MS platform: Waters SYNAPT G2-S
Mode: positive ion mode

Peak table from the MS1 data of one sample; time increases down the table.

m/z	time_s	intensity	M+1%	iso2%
493.341	1297	2.2e2	-	-
133.062	1298	3.1e2	-	-
722.539	1298	2.7e2	-	-
673.520	1298	3.6e2	-	-
141.983	1298	2.2e2	-	-
149.022	1299	3.2e2	-	-
282.277	1299	2.3e2	-	-
459.400	1299	2.2e2	-	-
623.463	1299	2.1e2	-	-
279.228	1299	2.6e2	-	-
427.300	1299	2.7e2	-	-
592.121	1299	2.6e2	-	-
521.376	1299	2.3e2	-	-
513.366	1300	4.6e2	-	-
325.209	1300	3.6e2	-	-
396.296	1300	3.7e2	-	-
136.060	1300	3.4e2	-	-
455.332	1300	2.2e2	-	-
121.101	1300	2.7e2	-	-
698.534	1300	2.4e2	-	-
667.556	1300	2.2e2	-	-
548.921	1301	4.4e2	-	-
327.073	1301	3.4e2	-	-
579.316	1301	3.1e2	-	-
512.411	1301	3.0e2	-	-
613.343	1301	2.8e2	-	-
423.360	1301	2.2e2	-	-
313.273	1301	2.1e2	-	-
159.115	1301	3.8e2	-	-
645.330	1301	3.2e2	-	-
552.287	1301	2.3e2	-	-
95.085	1301	2.2e2	-	-
566.386	1302	3.8e2	-	-
230.246	1302	2.7e2	-	-
397.292	1302	2.6e2	-	-
231.210	1302	2.8e2	-	-
567.382	1302	2.1e2	-	-
548.414	1302	4.5e2	-	-
464.351	1302	2.2e2	-	-
149.130	1302	2.7e2	-	-
551.623	1302	2.3e2	-	-
187.145	1303	2.4e2	-	-
723.036	1303	2.3e2	-	-
236.165	1303	2.2e2	-	-
279.093	1303	3.2e2	-	-
438.499	1303	2.9e2	-	-
210.182	1303	2.8e2	-	-
147.115	1303	2.7e2	-	-
156.136	1303	2.6e2	-	-
139.111	1303	2.4e2	-	-
133.100	1303	3.6e2	-	-
308.229	1303	2.4e2	-	-
189.162	1303	3.3e2	-	-
722.543	1303	3.1e2	-	-
119.084	1303	2.4e2	-	-
229.193	1305	4.5e2	-	-
184.167	1305	3.7e2	-	-
175.146	1305	3.3e2	-	-
85.064	1305	3.0e2	-	-
346.246	1305	2.6e2	-	-
198.183	1305	2.6e2	-	-
245.223	1305	2.5e2	-	-
196.168	1305	2.5e2	-	-
572.412	1305	2.4e2	-	-
224.198	1305	2.4e2	-	-
95.085	1305	2.3e2	-	-
240.230	1305	2.2e2	-	-
100.956	1306	3.0e2	-	-
408.306	1306	3.8e2	-	-
128.061	1306	2.5e2	-	-
333.330	1306	4.6e2	-	-
331.276	1306	4.2e2	-	-
654.508	1306	2.9e2	-	-
429.232	1306	2.4e2	-	-
161.131	1306	4.7e2	-	-
512.407	1306	4.0e2	-	-
203.177	1306	3.4e2	-	-
621.329	1306	3.2e2	-	-
201.161	1306	2.8e2	-	-
448.234	1306	2.2e2	-	-
231.208	1307	4.5e2	-	-
238.214	1307	2.5e2	-	-
474.384	1307	2.1e2	-	-
226.215	1307	4.5e2	-	-
308.231	1307	4.3e2	-	-
315.265	1307	3.6e2	-	-
633.321	1307	3.4e2	40	-
497.336	1307	2.2e2	-	-
171.148	1307	3.8e2	-	-
468.384	1307	3.0e2	-	-
597.325	1307	3.4e2	-	-
313.267	1307	2.5e2	-	-
283.260	1307	2.2e2	-	-
645.323	1307	4.2e2	-	-
846.642	1307	3.8e2	57	-
540.408	1307	2.8e2	-	-
109.100	1307	2.5e2	-	-
384.312	1308	2.8e2	-	-
311.291	1308	2.4e2	-	-
689.485	1308	3.4e2	-	-
